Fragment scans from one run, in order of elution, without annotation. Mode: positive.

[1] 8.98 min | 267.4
strong (>30%): 189.3 193.3 207.3 217.3 235.4 267.4
medium (5-30%): 93.2 95.1 95.2 97.2 101.1 123.2 133.2 135.3 151.2 151.3 249.4

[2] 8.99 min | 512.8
strong (>30%): 385.5 399.6 403.5 403.6 413.6 417.6 417.6 427.6 431.6 435.6 445.6 445.6 446.6 463.6 463.7 464.6 477.6 477.7 477.7 478.7 495.7 495.7

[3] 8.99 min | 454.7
strong (>30%): 437.6 454.7
medium (5-30%): 299.4 317.5 341.5 345.5 359.5 359.5 377.5 387.5 387.6 391.6 405.6 405.6 419.6 419.6 423.6 437.7 454.7

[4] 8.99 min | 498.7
strong (>30%): 353.5 371.5 385.5 389.5 399.5 403.6 417.6 421.6 431.6 431.6 445.6 445.7 449.6 449.6 450.6 463.6 463.7 463.7 464.7 481.7 481.8 498.9

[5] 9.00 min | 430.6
strong (>30%): 303.4 321.5 331.4 335.5 349.5 353.5 363.5 367.5 381.5 395.6 395.6 413.6
medium (5-30%): 289.4 317.5 339.5 363.5 430.7

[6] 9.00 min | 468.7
strong (>30%): 313.5 341.5 355.5 359.5 373.5 387.5 391.6 401.6 401.6 405.6 415.6 419.6 433.6 433.7 451.6 451.6 451.7 468.7
medium (5-30%): 415.6 468.7 468.7

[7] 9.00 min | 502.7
strong (>30%): 173.5 375.5 389.5 393.5 403.5 407.6 417.6 421.6 425.6 435.6 435.6 453.6 453.7 454.6 467.7 467.7 468.7 485.7
medium (5-30%): 315.4 379.5 436.6 502.7

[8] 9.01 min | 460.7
strong (>30%): 173.5 305.4 333.5 351.5 365.5 379.5 393.5 393.6 411.6 425.6 443.6
medium (5-30%): 273.4 291.4 315.4 319.4 361.5 460.7 460.7 460.7 460.8

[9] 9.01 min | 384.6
strong (>30%): 229.3 257.4 271.4 275.4 275.4 289.4 303.4 307.4 307.5 317.5 321.5 335.4 335.5 349.5 367.5 367.5

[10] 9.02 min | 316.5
strong (>30%): 207.3 249.4
medium (5-30%): 95.1 99.1 111.2 147.3 149.2 189.3 221.4 250.4 267.4 281.5
weak (<5%): 131.2 145.2 221.3 267.4

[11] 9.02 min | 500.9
strong (>30%): 117.2 175.3 483.8
medium (5-30%): 115.2 233.4 291.5 309.5 373.5 387.6 405.6 415.6 419.6 433.6 433.6 451.6 451.6 465.6 465.7 466.7 483.7 484.8 500.9

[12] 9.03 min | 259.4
strong (>30%): 111.2 149.2 195.3
medium (5-30%): 67.1 79.1 93.2 107.2 121.2 131.2 177.3 181.3 227.4
weak (<5%): 115.2 129.2 143.2 167.3

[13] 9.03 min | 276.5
strong (>30%): 111.2 149.2 195.3 227.4
medium (5-30%): 107.2 121.2 131.2 177.3 181.3 259.4
weak (<5%): 67.1 93.2 143.2 161.2 167.3 196.3

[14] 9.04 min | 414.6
strong (>30%): 259.4 287.4 301.4 305.4 319.5 333.5 337.5 337.5 347.5 351.5 365.5 365.5 379.6 397.5 397.6
medium (5-30%): 351.5 414.7

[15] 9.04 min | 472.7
strong (>30%): 285.4 317.5 345.5 363.5 373.5 377.5 391.5 395.6 405.6 405.6 409.6 423.6 437.6 437.7 455.6
medium (5-30%): 303.4 359.5 455.7

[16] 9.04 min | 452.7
strong (>30%): 339.5 343.5 357.5 375.6 385.5 389.6 399.6 403.5 403.6 417.6 421.6 435.6 435.6 452.6 452.7
medium (5-30%): 375.5 417.6 435.7 452.7

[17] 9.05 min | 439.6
strong (>30%): 229.4 329.5 345.5 345.5 373.5 391.5 391.6 405.6 405.6 422.6 423.6 423.6
medium (5-30%): 363.5 373.5 377.5 439.6

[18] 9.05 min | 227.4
strong (>30%): 111.2 149.2 195.3
medium (5-30%): 55.1 79.1 93.2 107.2 121.2 131.2 167.3 177.3 191.3 209.4
weak (<5%): 83.1 115.2 129.2

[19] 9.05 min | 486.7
strong (>30%): 173.5 345.5 359.5 373.5 377.5 387.5 391.6 401.6 405.6 419.6 419.6 437.6 437.6 451.6 451.6 451.7 452.6 469.7
medium (5-30%): 433.7 470.7 486.8

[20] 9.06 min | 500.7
strong (>30%): 117.2 175.3 483.8
medium (5-30%): 115.2 173.5 233.4 251.4 291.5 309.5 405.6 419.5 433.6 433.6 451.6 451.6 465.6 465.7 466.7 483.7 484.8 500.9
weak (<5%): 391.5

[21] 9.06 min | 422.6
strong (>30%): 327.5 345.5 355.5 373.5 387.6 390.6 391.6 405.6 405.6 422.6 422.6 422.7
medium (5-30%): 313.5 331.5 345.5 359.5 373.5

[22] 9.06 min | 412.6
strong (>30%): 73.1 145.2
medium (5-30%): 278.4 285.4 303.4 317.5 335.5 345.5 345.5 349.5 363.5 377.5 377.6 395.6 395.6 395.7 412.6

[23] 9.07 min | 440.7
strong (>30%): 229.4 373.5 391.6 405.6 423.6 423.6
medium (5-30%): 313.5 331.4 331.5 345.5 363.5 363.5 377.6 387.6 391.5 405.6 440.7

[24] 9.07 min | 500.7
strong (>30%): 117.2 175.3 483.8
medium (5-30%): 115.2 233.4 291.5 373.5 387.6 401.6 405.6 405.6 415.6 433.6 433.6 451.6 451.6 465.6 465.7 483.7 483.7 484.8 500.9

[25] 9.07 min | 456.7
strong (>30%): 301.4 329.5 343.5 347.5 361.5 365.5 375.5 379.6 389.5 393.6 403.6 407.5 407.6 421.6 421.6 439.6
medium (5-30%): 439.7 456.7

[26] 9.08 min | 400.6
strong (>30%): 231.3 245.4 263.4 273.4 291.4 305.4 319.4 323.5 333.5 337.5 351.5 351.5 365.5 365.6 383.6
medium (5-30%): 277.4

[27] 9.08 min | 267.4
strong (>30%): 207.3 217.3 235.4 267.4
medium (5-30%): 69.1 93.2 95.2 97.2 111.2 123.2 139.2 151.2 151.3 175.3 189.3 193.3

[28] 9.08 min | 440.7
strong (>30%): 287.4 333.5 347.5 351.5 361.5 365.5 375.5 375.6 379.6 393.5 393.6 407.6 407.6 425.6 425.6
medium (5-30%): 315.4

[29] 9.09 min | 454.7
strong (>30%): 331.5 345.5 359.5 359.5 363.5 373.5 377.5 387.5 387.6 391.6 405.6 405.6 419.6 419.6 437.6 437.7 454.6 454.7
medium (5-30%): 454.7

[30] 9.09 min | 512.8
strong (>30%): 385.5 399.6 403.5 417.6 417.6 427.6 431.6 435.6 445.6 445.6 446.6 449.6 459.7 463.6 463.7 477.6 477.7 477.7 478.7 495.7 495.7 496.7

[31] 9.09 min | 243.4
strong (>30%): 57.1 93.2 95.2 119.2 147.3 161.3 165.3 179.3 193.3 243.4
medium (5-30%): 55.1 81.2 91.1 113.2 123.2 133.2 189.3
weak (<5%): 188.2

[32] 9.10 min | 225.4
strong (>30%): 57.1 95.1 95.2 109.2 137.2 165.3 193.3
medium (5-30%): 67.1 69.1 81.2 91.1 93.2 105.2 118.1 119.2 147.3 151.2 162.1
weak (<5%): 55.1 117.1 141.1 144.1

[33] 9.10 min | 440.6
strong (>30%): 229.4 285.4 313.5 317.5 331.5 345.5 345.5 363.5 373.5 373.5 391.5 391.6 405.6 405.6 423.6 423.6 440.7 440.8

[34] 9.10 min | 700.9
strong (>30%): 103.1 113.1 243.3
medium (5-30%): 85.1 114.1 163.2 173.5 261.3 293.4 391.5 423.5
weak (<5%): 104.1 131.2 244.3 359.4 392.5 521.6

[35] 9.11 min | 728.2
strong (>30%): 728.2
medium (5-30%): 173.5 692.1 710.1 711.2
weak (<5%): 123.2 127.2 168.8 173.5 231.2 388.0 457.4 613.9 617.5 631.0 656.1 674.1 675.1 693.1 710.2

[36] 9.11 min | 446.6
strong (>30%): 259.4 291.4 318.6 319.4 337.5 347.5 351.5 365.5 369.5 379.5 379.6 397.5 411.6 411.6 429.6 446.6 446.7
medium (5-30%): 429.7 446.7

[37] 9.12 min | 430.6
strong (>30%): 261.4 275.4 303.4 321.5 331.4 335.5 339.5 349.5 353.5 363.5 363.5 367.5 381.5 395.6 395.6 413.6

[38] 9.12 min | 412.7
strong (>30%): 73.1 145.2
medium (5-30%): 278.4 303.4 317.5 317.5 335.5 345.5 345.5 363.5 363.5 377.5 377.6 395.6 395.6 395.7 412.6 412.7

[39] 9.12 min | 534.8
strong (>30%): 534.8
medium (5-30%): 485.7 499.7 499.7 517.7 517.8 534.7 534.8
weak (<5%): 123.2 141.2 173.3 181.3 235.3 425.6 453.7 457.6 457.7 481.7 503.7 518.7 518.8 534.9

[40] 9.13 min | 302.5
strong (>30%): 207.3 235.4 253.4
medium (5-30%): 83.2 95.1 95.2 113.2 123.2 139.2 147.3 157.2 171.3 189.3 217.3 254.4 271.4 285.5

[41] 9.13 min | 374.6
strong (>30%): 107.2 167.2 177.3 229.3 261.4 275.4 289.4 307.5 339.5
medium (5-30%): 115.2 135.2 153.2 209.3 247.4 297.4 308.5 325.5 325.5

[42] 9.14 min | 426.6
strong (>30%): 131.2 289.4 299.4 313.5 317.5 331.5 345.5 349.5 359.5 363.5 377.5 391.6 409.6 409.6 426.6
medium (5-30%): 145.2

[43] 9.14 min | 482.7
strong (>30%): 355.5 369.5 373.5 387.5 387.6 397.6 401.6 405.6 415.6 419.6 429.7 433.6 433.6 447.6 447.6 447.7 448.6 465.6 465.7 482.7 482.8
medium (5-30%): 465.7

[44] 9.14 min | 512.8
strong (>30%): 131.2 447.6 465.6 479.7 479.7
medium (5-30%): 345.5 387.5 401.6 405.6 419.6 419.6 429.6 433.6 437.6 447.6 461.7 465.6 465.7 466.6 480.7 497.7 497.8

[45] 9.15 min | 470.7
strong (>30%): 173.5 315.4 357.5 361.5 361.5 375.5 375.6 389.5 393.5 403.5 403.6 421.6 421.6 435.6 435.6 453.6 453.7
medium (5-30%): 435.7

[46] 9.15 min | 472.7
strong (>30%): 173.5 273.4 305.4 315.4 319.5 329.5 347.5 365.5 375.5 379.6 393.5 407.6 421.6 425.6 425.6 439.6 457.7

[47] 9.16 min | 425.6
strong (>30%): 131.2 271.4 299.4 303.5 317.5 331.5 349.5 359.5 363.5 377.5 391.6 393.5 408.6 409.6 409.6 425.6

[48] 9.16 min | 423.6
strong (>30%): 285.4 313.5 329.5 345.5 357.5 361.5 373.5 375.5 389.5 389.6 391.6 405.6 407.6 407.6 423.6 423.6

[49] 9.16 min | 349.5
strong (>30%): 113.2 137.2 169.3 173.3 201.3 243.4 271.4 289.4 299.4 317.5 331.5 349.5 349.5
medium (5-30%): 229.3 257.4 331.5

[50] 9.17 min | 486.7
strong (>30%): 327.4 359.5 377.5 387.5 391.6 401.6 405.6 409.6 419.6 437.6 437.6 438.6 451.6 451.7 452.6 469.7
medium (5-30%): 331.5 419.6 433.7 470.7

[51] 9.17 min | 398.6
strong (>30%): 243.3 275.4 289.4 303.4 303.5 307.5 317.5 321.5 321.5 331.5 349.5 349.5 363.5 363.5 381.5 381.6

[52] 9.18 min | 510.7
strong (>30%): 355.5 383.5 397.6 397.6 401.6 415.6 415.6 429.6 429.6 433.6 443.6 443.6 457.7 461.6 461.7 475.7 475.7 476.7 493.7 493.7 494.7 510.7

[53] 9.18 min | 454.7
strong (>30%): 313.4 317.4 345.4 345.5 359.5 359.5 377.5 387.5 387.6 391.6 401.6 405.6 405.6 419.6 419.6 437.6 437.6 437.7
medium (5-30%): 454.7 454.7

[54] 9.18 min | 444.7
strong (>30%): 289.4 317.5 331.5 335.4 335.5 345.5 349.5 349.5 353.5 363.5 367.5 377.5 395.5 395.6 409.6 427.6 444.7

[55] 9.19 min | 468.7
strong (>30%): 279.4 343.5 357.5 361.5 361.5 375.5 375.6 393.5 393.6 403.6 417.6 421.6 421.6 435.6 435.6 453.6 453.7
medium (5-30%): 435.7 454.7

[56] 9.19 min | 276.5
strong (>30%): 131.2 149.2 153.2 167.3 195.3 213.3 227.4
medium (5-30%): 81.2 91.1 107.2 121.2 125.2 133.2 139.2 177.3 181.3

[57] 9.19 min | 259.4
strong (>30%): 121.2 131.2 149.2 153.2 167.3 195.3 213.3
medium (5-30%): 67.1 81.2 91.1 107.2 125.2 133.2 139.2 181.3 227.4
weak (<5%): 55.1

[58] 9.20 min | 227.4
strong (>30%): 107.2 121.2 125.2 131.2 139.2 149.2 153.2 167.3 195.3 213.3
medium (5-30%): 55.1 67.1 79.1 81.2 91.1 93.2 133.2
weak (<5%): 85.1

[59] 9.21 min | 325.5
strong (>30%): 141.2 173.3 187.3 205.3 215.3 233.3 247.4 265.4 275.4 293.4 325.5
medium (5-30%): 191.3 205.3 219.4 233.3 261.4

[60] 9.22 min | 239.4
strong (>30%): 57.1 81.2 93.2 95.2 119.2 121.2 133.2 161.3 165.3 179.3 207.3 211.4 239.4 239.4
medium (5-30%): 67.1 85.1 105.1 123.2 221.4

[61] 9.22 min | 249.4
strong (>30%): 191.3 233.3
medium (5-30%): 55.1 59.1 81.2 107.2 131.2 135.2 135.2 145.2 149.2 163.3 173.3 177.3 191.3 205.3 219.3 233.4

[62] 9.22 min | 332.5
strong (>30%): 205.3 233.3 251.4 265.4
medium (5-30%): 115.2 137.2 149.2 151.3 159.3 169.3 187.3 215.3 223.4 234.4 266.4 297.5 332.6

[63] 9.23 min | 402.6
strong (>30%): 113.2 195.3 247.4 255.4 261.4 275.4 293.4 303.4 307.5 321.5 325.5 335.5 353.5 353.5 367.5 385.6

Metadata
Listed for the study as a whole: Synechococcus, environmental samples
Acquired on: Orbitrap ID-X
Method: Orbitrap ID-X, positive mode, MS2
Extract: PPL solid-phase extraction
Dataset: DOM Interlab-LCMS 2021 - lab13
